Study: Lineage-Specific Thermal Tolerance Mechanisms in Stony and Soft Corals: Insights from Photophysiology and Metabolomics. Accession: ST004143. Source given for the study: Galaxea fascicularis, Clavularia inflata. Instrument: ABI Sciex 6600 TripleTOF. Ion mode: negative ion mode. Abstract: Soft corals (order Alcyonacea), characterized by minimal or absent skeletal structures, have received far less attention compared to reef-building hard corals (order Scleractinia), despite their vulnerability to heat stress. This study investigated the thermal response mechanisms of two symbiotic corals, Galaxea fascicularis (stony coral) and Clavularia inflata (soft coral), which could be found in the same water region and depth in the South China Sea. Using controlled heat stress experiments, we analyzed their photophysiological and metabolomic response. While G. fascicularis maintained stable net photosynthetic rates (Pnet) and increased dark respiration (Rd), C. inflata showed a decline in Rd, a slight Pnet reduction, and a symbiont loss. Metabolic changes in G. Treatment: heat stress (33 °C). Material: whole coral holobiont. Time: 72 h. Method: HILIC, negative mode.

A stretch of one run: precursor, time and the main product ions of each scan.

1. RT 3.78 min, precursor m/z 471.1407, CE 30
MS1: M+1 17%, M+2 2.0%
|m/z|Intensität|
|-----|-----|
|61.9880|100|

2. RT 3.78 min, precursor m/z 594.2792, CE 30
|m/z|Intensität|
|-----|-----|
|262.0021|61|
|594.2817|100|

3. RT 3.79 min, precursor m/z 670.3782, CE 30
|m/z|Intensität|
|-----|-----|
|72.9899|31|
|295.9853|86|
|377.2343|53|
|525.2706|10|
|551.2739|43|
|554.2202|43|
|596.3401|100|
|610.4030|45|

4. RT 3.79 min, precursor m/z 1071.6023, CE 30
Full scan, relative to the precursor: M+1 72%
|m/z|Intensität|
|-----|-----|
|541.1644|3|
|795.4111|10|
|817.3616|7|
|835.4138|7|
|1071.6066|100|

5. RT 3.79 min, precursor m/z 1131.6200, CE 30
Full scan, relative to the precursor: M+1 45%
|m/z|Intensität|
|-----|-----|
|541.1709|14|
|559.1767|3|
|795.4032|9|
|1068.2075|4|
|1071.5702|36|
|1071.6078|100|
|1071.6776|14|

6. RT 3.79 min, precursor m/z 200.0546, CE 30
|m/z|Intensität|
|-----|-----|
|61.9879|100|

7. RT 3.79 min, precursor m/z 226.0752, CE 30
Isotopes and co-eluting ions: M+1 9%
|m/z|Intensität|
|-----|-----|
|59.0144|89|
|79.9575|36|
|106.9824|2|
|152.0393|100|

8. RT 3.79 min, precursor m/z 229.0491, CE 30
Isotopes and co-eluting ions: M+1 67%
|m/z|Intensität|
|-----|-----|
|61.9897|100|
|79.9571|11|
|81.9528|2|
|152.0359|8|
|155.0354|4|

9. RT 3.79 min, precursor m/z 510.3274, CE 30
|m/z|Intensität|
|-----|-----|
|186.1234|100|
|201.0258|33|

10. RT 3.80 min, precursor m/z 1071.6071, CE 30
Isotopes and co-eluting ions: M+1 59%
|m/z|Intensität|
|-----|-----|
|769.3751|8|
|795.4066|7|
|817.3866|8|
|1071.6150|100|

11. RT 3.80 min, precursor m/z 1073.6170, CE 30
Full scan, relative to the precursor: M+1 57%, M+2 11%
|m/z|Intensität|
|-----|-----|
|541.1699|13|
|797.4178|8|
|1073.6174|100|

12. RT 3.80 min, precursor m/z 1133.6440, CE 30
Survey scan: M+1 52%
|m/z|Intensität|
|-----|-----|
|1073.6232|100|
|1073.7148|3|

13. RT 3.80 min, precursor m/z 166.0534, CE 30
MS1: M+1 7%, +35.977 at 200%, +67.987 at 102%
|m/z|Intensität|
|-----|-----|
|79.9571|100|
|166.0542|13|

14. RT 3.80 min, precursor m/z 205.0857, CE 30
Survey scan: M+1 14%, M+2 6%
|m/z|Intensität|
|-----|-----|
|59.0184|100|

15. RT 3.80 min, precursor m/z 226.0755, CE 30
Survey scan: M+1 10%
|m/z|Intensität|
|-----|-----|
|59.0144|85|
|79.9571|34|
|106.9799|2|
|152.0387|100|

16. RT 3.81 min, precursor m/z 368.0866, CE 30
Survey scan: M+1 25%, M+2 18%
|m/z|Intensität|
|-----|-----|
|59.0138|36|
|61.9879|1|
|157.0359|11|
|201.0230|100|

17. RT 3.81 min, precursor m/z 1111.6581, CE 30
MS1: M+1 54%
|m/z|Intensität|
|-----|-----|
|795.3804|1|
|813.4035|1|
|1051.6440|100|

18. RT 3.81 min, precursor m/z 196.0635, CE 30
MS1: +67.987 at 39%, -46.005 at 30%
|m/z|Intensität|
|-----|-----|
|79.9548|13|
|80.9649|100|

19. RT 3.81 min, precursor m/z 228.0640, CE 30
|m/z|Intensität|
|-----|-----|
|43.0207|1|
|59.0146|81|
|60.0160|1|
|60.9929|16|
|61.0180|3|
|79.9570|100|
|81.9526|21|
|106.9815|35|
|136.0052|2|
|151.0269|3|
|154.0351|64|
|166.0539|6|

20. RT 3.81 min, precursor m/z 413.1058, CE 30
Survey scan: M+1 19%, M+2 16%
|m/z|Intensität|
|-----|-----|
|59.0164|12|
|138.0573|44|
|152.0365|59|
|168.0688|100|

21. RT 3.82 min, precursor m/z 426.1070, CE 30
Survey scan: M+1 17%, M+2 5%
|m/z|Intensität|
|-----|-----|
|138.0536|6|
|138.0614|12|
|142.0373|11|
|168.0655|100|
|200.0567|32|
|202.0538|10|

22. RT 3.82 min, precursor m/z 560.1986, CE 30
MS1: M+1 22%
|m/z|Intensität|
|-----|-----|
|59.0127|5|
|152.0374|52|
|226.0764|100|

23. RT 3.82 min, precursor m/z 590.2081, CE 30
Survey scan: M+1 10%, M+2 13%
|m/z|Intensität|
|-----|-----|
|59.0142|6|
|136.9974|12|
|152.0370|28|
|182.0512|68|
|226.0732|56|
|226.0832|8|
|256.0866|100|
|546.2662|19|

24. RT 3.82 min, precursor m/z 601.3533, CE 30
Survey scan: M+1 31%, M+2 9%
|m/z|Intensität|
|-----|-----|
|266.9599|1|
|452.2453|2|
|513.2859|2|
|513.3225|3|
|557.3336|21|
|571.3374|11|
|601.3619|100|

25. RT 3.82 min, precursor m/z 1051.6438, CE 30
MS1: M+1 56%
|m/z|Intensität|
|-----|-----|
|541.1613|1|
|541.1845|1|
|559.1971|3|
|601.3469|2|
|769.3867|4|
|787.3921|1|
|795.3727|2|
|795.4151|6|
|797.3911|2|
|797.4235|6|
|813.4128|2|
|815.4273|2|
|823.4149|2|
|823.4518|1|
|841.4486|1|
|1051.6494|100|

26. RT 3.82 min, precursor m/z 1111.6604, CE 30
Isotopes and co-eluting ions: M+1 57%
|m/z|Intensität|
|-----|-----|
|797.4280|2|
|813.3961|1|
|1051.6444|100|

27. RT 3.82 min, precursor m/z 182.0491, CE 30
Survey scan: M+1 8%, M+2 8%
|m/z|Intensität|
|-----|-----|
|78.9903|2|
|79.9587|100|
|80.9604|1|
|80.9678|5|
|136.9887|4|
|182.0524|6|

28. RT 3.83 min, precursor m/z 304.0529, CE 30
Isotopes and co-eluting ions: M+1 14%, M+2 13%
|m/z|Intensität|
|-----|-----|
|59.0154|10|
|61.9887|7|
|63.9607|3|
|78.9860|28|
|80.9653|11|
|101.0582|8|
|106.9758|4|
|106.9838|8|
|136.9921|100|
|148.0328|3|

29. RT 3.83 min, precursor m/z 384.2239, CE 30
|m/z|Intensität|
|-----|-----|
|59.0138|21|
|131.0864|1|
|156.9773|5|
|173.0105|18|
|173.1069|6|
|217.0022|100|
|384.2286|3|

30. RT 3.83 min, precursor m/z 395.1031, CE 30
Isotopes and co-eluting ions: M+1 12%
|m/z|Intensität|
|-----|-----|
|59.0159|24|
|60.9931|13|
|79.9574|21|
|106.9815|69|
|107.9904|2|
|127.0182|2|
|145.0118|12|
|151.0314|8|
|152.0387|41|
|153.0342|6|
|154.0322|17|
|154.0428|6|
|157.0179|2|
|157.0319|2|
|166.0540|100|
|176.9674|11|
|197.0948|10|
|216.9986|13|
|228.1374|5|
|243.0214|8|
|243.0439|8|
|247.0186|5|
|274.9311|26|
|303.0552|33|
|316.9457|6|
|334.9574|6|
|335.0773|54|
